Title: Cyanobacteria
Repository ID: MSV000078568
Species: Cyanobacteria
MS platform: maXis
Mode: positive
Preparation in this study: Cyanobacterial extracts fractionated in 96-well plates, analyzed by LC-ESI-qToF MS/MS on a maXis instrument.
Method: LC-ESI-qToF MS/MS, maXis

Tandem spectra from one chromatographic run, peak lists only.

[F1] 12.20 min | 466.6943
129.9848  229, 226.9524  261, 235.0497  229, 265.9665  999, 271.3185  255, 325.0647  280, 337.1909  223, 349.1265  255, 355.1308  223, 381.1505  248, 396.9556  248, 397.1816  318, 412.7179  274, 427.2062  223, 450.4655  522, 463.2906  178, 463.3203  280, 463.7780  248, 464.2774  337, 464.3072  617, 464.5113  344, 464.7863  560

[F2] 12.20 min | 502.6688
165.0128  370, 186.8840  279, 210.1157  279, 226.9495  999, 227.9569  363, 228.9502  293, 232.9828  293, 243.1232  307, 252.8843  293, 265.9643  286, 291.0730  286, 292.2829  356, 295.1954  300, 300.9602  503, 304.9815  349, 319.1936  314, 320.8734  321, 364.1802  391, 364.9401  300, 369.1527  314, 412.2895  356, 431.9137  293, 432.2304  293, 434.2268  314, 434.9528  314, 436.2028  321, 437.2378  587, 439.1377  279, 459.2025  293, 469.2738  335, 485.3427  279, 496.8256  272, 499.2888  321, 500.3719  293, 500.5155  789, 500.8462  454

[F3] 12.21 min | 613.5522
107.9702  487, 108.0793  999, 109.0834  622, 122.0973  475, 135.0067  707, 136.1085  561, 137.1052  524, 158.9801  475, 235.1656  463, 236.9021  463, 243.9461  914, 282.3130  585, 283.2656  548, 300.2288  622, 307.1503  487, 325.0575  500, 343.2176  500, 362.9286  487, 364.4081  487, 371.1818  561, 430.9034  597, 441.2837  487, 445.0581  463, 480.5136  426, 506.5761  426, 546.9279  487, 547.4678  438, 577.3130  426, 577.3800  634, 595.5858  426, 596.5400  305, 610.4454  487, 610.6528  426, 611.3275  804, 611.3775  622, 611.4278  865

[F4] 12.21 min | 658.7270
134.9977  291, 150.1247  368, 162.9082  298, 180.0382  432, 184.8899  319, 189.0611  368, 198.0888  333, 206.0455  326, 207.0636  461, 225.0741  999, 226.2497  361, 254.8850  368, 265.9634  312, 293.2669  298, 361.2355  333, 362.9281  326, 375.1758  298, 378.1882  326, 383.1418  411, 394.1892  390, 401.9309  312, 437.2112  383, 495.2642  744, 495.3112  461, 519.2441  376, 546.3761  645, 549.3358  340, 551.3416  397, 571.2521  354, 588.4951  560, 590.5153  291, 601.4379  475, 607.3834  652, 625.5129  326, 653.4291  319, 655.2870  376

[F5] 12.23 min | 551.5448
122.0967  72, 198.9582  81, 226.9449  72, 230.9252  83, 256.2626  79, 264.2624  85, 265.9634  79, 268.2920  77, 269.3067  72, 270.3134  68, 283.2670  83, 296.2948  73, 298.3082  166, 312.3267  100, 370.2205  97, 375.1916  77, 381.3801  75, 396.9203  81, 416.4702  77, 427.4533  68, 465.2395  116, 481.2632  442, 482.2653  118, 494.5650  83, 508.5424  999, 508.8353  108, 509.5464  423, 510.5705  81, 514.5530  72, 534.5505  68, 548.3626  70, 549.3556  70, 549.5481  70

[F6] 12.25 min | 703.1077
78.0284  120, 101.1007  90, 135.0049  71, 158.9632  416, 158.9855  100, 189.0861  88, 226.9507  999, 227.9505  68, 294.9443  85, 355.2853  73, 362.9254  363, 364.9276  76, 401.9399  80, 427.3058  71, 428.3018  88, 430.9128  744, 431.9160  85, 447.3540  97, 455.2167  70, 456.8740  68, 495.2659  260, 498.9046  300, 535.1632  75, 551.3317  122, 566.8951  109, 568.3747  73, 634.5297  68, 634.8754  127, 639.4161  70, 663.4485  148, 664.5664  70, 676.7953  80, 677.4736  90, 693.4205  73, 699.4775  81, 701.3916  190

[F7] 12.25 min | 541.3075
122.0990  250, 137.1334  195, 189.0177  310, 226.9511  630, 239.1006  265, 241.2656  225, 265.9660  280, 268.3054  225, 270.9914  260, 271.9717  200, 282.2768  205, 282.3201  245, 283.0463  240, 293.9528  245, 377.1333  245, 391.1891  255, 405.8348  200, 458.9382  205, 472.2236  240, 483.5422  195, 492.5497  400, 495.5352  210, 502.4879  480, 503.5166  300, 504.4922  195, 507.3000  400, 522.5833  200, 537.6075  270, 538.4828  205, 538.5905  710, 538.6182  999, 539.2079  200, 539.2939  365, 539.4192  235, 539.4899  195, 539.6104  360

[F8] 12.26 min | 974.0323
200.9495  60, 226.9510  351, 270.9750  71, 315.0973  97, 317.1175  58, 351.1104  91, 352.1155  85, 362.9278  251, 363.6571  60, 365.0168  60, 369.0885  60, 370.1214  65, 430.9141  69, 431.9260  65, 466.5335  164, 467.5436  86, 494.5634  999, 495.5696  287, 495.6636  65, 496.5687  139, 566.8831  71, 634.8633  85, 691.9070  58, 702.8577  142, 770.8636  107, 818.5059  58, 838.8367  143, 843.5505  68, 871.0856  63, 903.5554  68, 904.5486  126, 913.6680  62, 915.6869  59, 961.7423  59, 969.8588  63, 971.7454  74

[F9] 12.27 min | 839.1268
158.9643  215, 173.0781  132, 200.9560  54, 226.9492  999, 295.0179  56, 341.2153  64, 362.9275  190, 363.9337  88, 368.2169  59, 399.3025  53, 401.9352  51, 422.9029  54, 430.9139  224, 431.9107  73, 471.8901  58, 496.9220  53, 497.3923  55, 498.8983  138, 507.8089  56, 515.4651  55, 566.8866  514, 567.8944  75, 589.5072  55, 603.0983  59, 614.0797  54, 634.8719  157, 676.3855  54, 681.6226  121, 685.1703  56, 702.8600  288, 770.8519  178, 771.4763  72, 772.5164  66, 804.8252  62, 837.6166  81

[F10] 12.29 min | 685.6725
108.0860  35, 122.0932  40, 158.9650  68, 165.1380  46, 188.0636  41, 193.0768  40, 225.0778  40, 226.9477  210, 295.9513  52, 328.0779  46, 362.9241  52, 362.9506  38, 431.1004  50, 494.3386  35, 498.8928  40, 504.5088  39, 519.3481  45, 541.5610  40, 553.8835  38, 608.3917  37, 617.4415  47, 618.4080  38, 620.4297  52, 623.4787  36, 634.8774  35, 651.3804  36, 667.4662  40, 673.5773  39, 683.0823  40, 683.4312  999

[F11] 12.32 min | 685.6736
122.0987  78, 158.9663  82, 171.0640  67, 175.0324  70, 197.9711  68, 200.9444  82, 215.1003  62, 226.9507  237, 226.9865  78, 310.2127  73, 344.2245  65, 397.3837  82, 401.9546  107, 432.9420  73, 453.5273  68, 469.9101  72, 498.8928  72, 502.8965  73, 529.3177  70, 534.8625  67, 548.2686  68, 566.2830  67, 598.3227  63, 627.9386  75, 641.5549  68, 647.8807  65, 648.4330  65, 649.4214  63, 678.8450  65, 681.4502  70, 683.1551  70, 683.2001  82, 683.4340  999, 683.5258  153, 683.6296  127, 683.9823  68

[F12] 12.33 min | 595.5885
90.9770  398, 140.0755  330, 143.0325  391, 199.0982  330, 200.1047  338, 201.0750  330, 226.9483  458, 252.8757  391, 258.2922  315, 259.0860  458, 270.2868  346, 271.0889  428, 282.2827  308, 282.3162  315, 331.1451  466, 337.1396  315, 371.1586  323, 401.2846  346, 430.9279  361, 451.8845  361, 456.8272  338, 492.5548  330, 509.7832  368, 522.3681  330, 525.2894  999, 526.2996  361, 530.4445  346, 538.5936  481, 539.5898  428, 553.4518  623, 554.4644  315, 556.4595  308, 592.6801  323, 593.3268  323, 593.6542  413, 593.8481  323

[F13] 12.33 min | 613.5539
108.0818  633, 135.0013  515, 136.1083  494, 141.0475  515, 150.1319  999, 197.9711  419, 226.9505  483, 238.2546  387, 255.2280  429, 265.9695  666, 272.3387  429, 284.2716  473, 296.3211  429, 335.1257  526, 340.9621  473, 345.9064  473, 355.0669  526, 355.1869  548, 395.2207  408, 406.1184  397, 481.2822  440, 492.2701  591, 507.5630  440, 513.1990  397, 546.4920  505, 547.0578  483, 547.4861  408, 585.5945  408, 593.4700  397, 610.3837  623, 610.6570  644, 611.3382  913, 611.4192  526, 611.4730  687, 611.6514  505, 611.9307  419

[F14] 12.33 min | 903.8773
158.9610  161, 158.9851  118, 168.0222  126, 226.9504  999, 227.9547  88, 265.9630  135, 283.2665  94, 298.1634  88, 309.2951  98, 349.1820  92, 354.8907  86, 360.8950  86, 362.9272  312, 396.4212  94, 430.9130  198, 442.2998  88, 447.9296  82, 467.5354  84, 469.9142  94, 492.2481  90, 494.5642  92, 495.5826  143, 498.9042  173, 529.4092  82, 531.2560  86, 566.8903  112, 576.2587  104, 612.1079  82, 622.5052  104, 634.8788  249, 635.8570  86, 647.5161  108, 702.8663  84, 702.8799  212, 770.8525  257, 901.6736  145

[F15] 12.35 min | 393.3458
120.9800  428, 142.8541  417, 158.9632  999, 182.7773  670, 205.1039  483, 226.9504  571, 226.9806  439, 261.1529  428, 276.9921  527, 327.9411  505, 336.9534  483, 391.1891  351, 391.3103  461

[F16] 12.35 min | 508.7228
149.1291  389, 200.9501  333, 238.9094  326, 254.2932  437, 256.2636  999, 262.0960  305, 264.2718  326, 265.9588  375, 270.2771  326, 282.3029  333, 284.2979  493, 285.2965  312, 326.3719  347, 349.7960  347, 371.1626  326, 421.2199  319, 436.4896  298, 437.2342  395, 441.2950  583, 442.3022  465, 466.4938  652, 469.3211  500, 483.0424  312, 486.8153  382, 492.5505  319, 494.4924  610, 505.3317  451, 506.2994  319, 506.4910  361, 507.1397  479

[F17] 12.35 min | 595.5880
108.0798  365, 158.9665  396, 185.0793  325, 188.0337  325, 200.1008  412, 226.9492  682, 254.2795  682, 269.2966  341, 274.1809  325, 282.3176  618, 282.3498  476, 283.2600  301, 284.2958  682, 292.2658  325, 324.3474  381, 331.1817  349, 362.9241  705, 391.9325  325, 430.9204  365, 461.0337  341, 466.2009  436, 468.5240  523, 469.2427  325, 470.3563  317, 471.3797  357, 514.7917  349, 525.2925  999, 548.9400  317, 550.5857  365, 552.5732  341, 553.4470  856, 554.4550  476, 555.4483  396, 566.8754  365, 593.3231  317, 593.3856  618

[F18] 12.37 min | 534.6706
129.9861  449, 131.1618  471, 134.9976  561, 170.0532  494, 194.1928  460, 215.0916  539, 226.9518  741, 229.0780  460, 233.0799  550, 250.2583  505, 254.2753  471, 263.2538  539, 264.9257  483, 265.9603  505, 270.3164  516, 281.0492  494, 283.7961  471, 283.9402  460, 284.3260  595, 290.7946  527, 299.0679  460, 335.7746  494, 362.9292  943, 365.2366  516, 374.1512  483, 401.9228  527, 449.1984  494, 492.5405  539, 531.3386  651, 531.4156  539, 532.2566  483, 532.3530  831, 532.3878  729, 532.4482  539, 532.5492  999, 533.1614  763

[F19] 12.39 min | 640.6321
122.1024  413, 129.9841  301, 135.0047  406, 150.1297  301, 165.0104  293, 197.9714  346, 226.7621  346, 226.9479  443, 226.9778  398, 282.3200  346, 283.2597  999, 311.2960  293, 312.0419  391, 333.9507  526, 335.1299  301, 371.1592  316, 410.3083  323, 413.3208  428, 413.3653  316, 439.7889  376, 440.4694  308, 475.2852  383, 482.2648  285, 498.8847  308, 553.3098  308, 560.2625  338, 569.3145  548, 570.3249  503, 576.4893  481, 593.5894  293, 595.3770  301, 599.5801  308, 637.5451  338, 638.4459  458, 638.6912  398, 638.9326  391

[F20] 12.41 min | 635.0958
149.0903  54, 158.9642  202, 173.0820  70, 226.9505  964, 226.9927  52, 227.9532  52, 228.9547  52, 265.9588  65, 282.9521  68, 285.2967  56, 294.9384  119, 362.9262  999, 363.9355  123, 364.9402  69, 429.2571  54, 430.9151  628, 434.8990  54, 464.5185  60, 465.2221  64, 498.9052  250, 499.9045  91, 501.1760  72, 521.5958  59, 553.9965  55, 566.8844  85, 569.3120  85, 570.3235  88, 587.4699  59, 598.4017  59, 606.8766  65, 617.4207  95, 618.5898  59, 631.3459  56, 631.5434  55, 632.4852  65, 633.4124  250

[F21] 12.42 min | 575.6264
97.0855  615, 97.1031  860, 109.1001  737, 134.0192  799, 135.0047  722, 165.0155  799, 166.0139  553, 207.2184  769, 236.9911  630, 265.9552  568, 270.9746  615, 303.8810  553, 308.1557  584, 351.1828  769, 362.9321  676, 380.9992  584, 384.2065  553, 408.1947  692, 430.9408  584, 437.2385  615, 438.1877  722, 439.8137  553, 440.1769  599, 441.3013  553, 460.8631  692, 464.3127  630, 493.2314  661, 493.5510  553, 507.4350  999, 518.6682  707, 533.4847  599, 537.9279  676, 572.3250  584, 572.4983  707, 573.3231  661, 573.8460  799

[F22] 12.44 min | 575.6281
139.0414  573, 163.1218  347, 226.9519  426, 243.9495  365, 254.2820  356, 257.1044  356, 277.7481  426, 294.9531  530, 301.2057  400, 314.2358  356, 351.1860  764, 362.9399  451, 372.9518  365, 392.9422  400, 393.3131  382, 438.1880  382, 440.9499  451, 451.9446  391, 463.3041  999, 464.3101  678, 465.3040  365, 471.9465  443, 492.5405  460, 493.2517  382, 507.8002  400, 518.2568  400, 533.4701  365, 560.5381  400, 572.5408  521, 573.3351  556, 573.3870  547, 573.4837  730, 573.8798  478

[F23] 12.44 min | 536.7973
111.1151  305, 122.1144  285, 127.0426  368, 129.9887  285, 135.0048  312, 158.9703  333, 216.9228  291, 226.9497  527, 227.9520  410, 242.2834  312, 250.2429  382, 262.2541  951, 265.9609  999, 266.9705  326, 280.2614  520, 281.0443  271, 282.3067  319, 294.9291  305, 300.9675  396, 434.3725  305, 438.5047  361, 453.7724  312, 471.3156  354, 481.2560  389, 489.7974  472, 492.5551  291, 493.5543  451, 508.5673  305, 509.5730  312, 518.4949  520, 519.1541  278, 519.4943  458, 522.7740  326, 524.3722  298, 533.3690  305, 534.3421  520

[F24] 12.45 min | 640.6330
122.0941  378, 127.0359  278, 129.9842  432, 226.9508  383, 231.0947  234, 283.2555  596, 293.0798  258, 300.9813  368, 311.3078  343, 351.1749  283, 380.7782  234, 390.9527  248, 399.2868  199, 429.1750  268, 437.1764  224, 439.1925  204, 439.3468  268, 496.5364  229, 504.9371  209, 506.5499  204, 507.3385  199, 508.1545  204, 511.5796  243, 523.6616  209, 527.7725  243, 554.9716  204, 569.3038  278, 570.3235  263, 572.1283  214, 573.4952  303, 575.4355  999, 576.4308  328, 576.4908  273, 577.5117  214, 578.4188  209, 622.4518  209

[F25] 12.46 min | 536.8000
118.9728  458, 196.2061  458, 200.9506  396, 226.9432  999, 255.2859  375, 262.2530  739, 263.1349  406, 263.2576  375, 265.9635  666, 268.2500  396, 268.2921  406, 276.9430  458, 281.0411  375, 281.2981  375, 282.3152  520, 284.2982  614, 284.3253  479, 289.7985  416, 299.0720  396, 318.7958  375, 401.9416  385, 436.6942  385, 451.5008  427, 453.5454  468, 454.8219  416, 469.3351  458, 471.8015  427, 489.8119  489, 492.5364  385, 494.5168  396, 518.4859  885, 520.5053  541, 533.3655  437, 533.8612  406, 534.5895  437, 534.8364  500

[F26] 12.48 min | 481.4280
130.1589  500, 158.9577  450, 177.1160  575, 189.0803  549, 226.9522  375, 227.9593  575, 256.2680  737, 271.1484  587, 276.9527  674, 284.2962  462, 334.1508  450, 373.2208  575, 375.1917  437, 379.7498  450, 382.0684  487, 397.1068  500, 401.9354  500, 411.2240  537, 419.2485  475, 435.2106  437, 441.2947  999, 441.3386  549, 442.3090  387, 444.3075  487, 474.8083  487, 476.2055  450, 478.5386  512, 479.2420  525, 479.2892  462

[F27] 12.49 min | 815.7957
158.9655  571, 164.9210  532, 174.9406  740, 226.9531  999, 227.9563  675, 242.9342  753, 243.0304  649, 243.9464  649, 257.0821  675, 265.9686  584, 270.9715  519, 305.0930  584, 333.2021  519, 362.9402  662, 364.9291  519, 377.0557  636, 379.9127  519, 404.9222  519, 438.2546  701, 447.9094  545, 455.2927  675, 459.3012  636, 466.5367  805, 485.7848  649, 523.5983  545, 532.8773  545, 543.9542  558, 566.8956  597, 569.3140  714, 634.8842  571, 676.9241  571, 750.4034  597, 751.5953  779, 812.6292  532, 812.7767  662, 813.6373  610

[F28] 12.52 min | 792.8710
133.0810  622, 134.9998  637, 207.1812  564, 218.9242  608, 226.9462  420, 228.9458  506, 242.1811  521, 259.0800  637, 265.9599  564, 301.2126  564, 362.9167  651, 365.8229  651, 420.8757  579, 430.8956  564, 430.9368  564, 436.8185  535, 455.8745  651, 519.3353  767, 520.5831  579, 525.8129  738, 566.8975  999, 584.7772  521, 585.0419  564, 607.2054  564, 615.0861  767, 624.8717  695, 663.4530  564, 725.5074  810, 725.7362  506, 726.5084  579, 726.5513  608, 727.4579  695, 728.4584  521, 740.0766  550, 789.4622  622, 790.5692  868
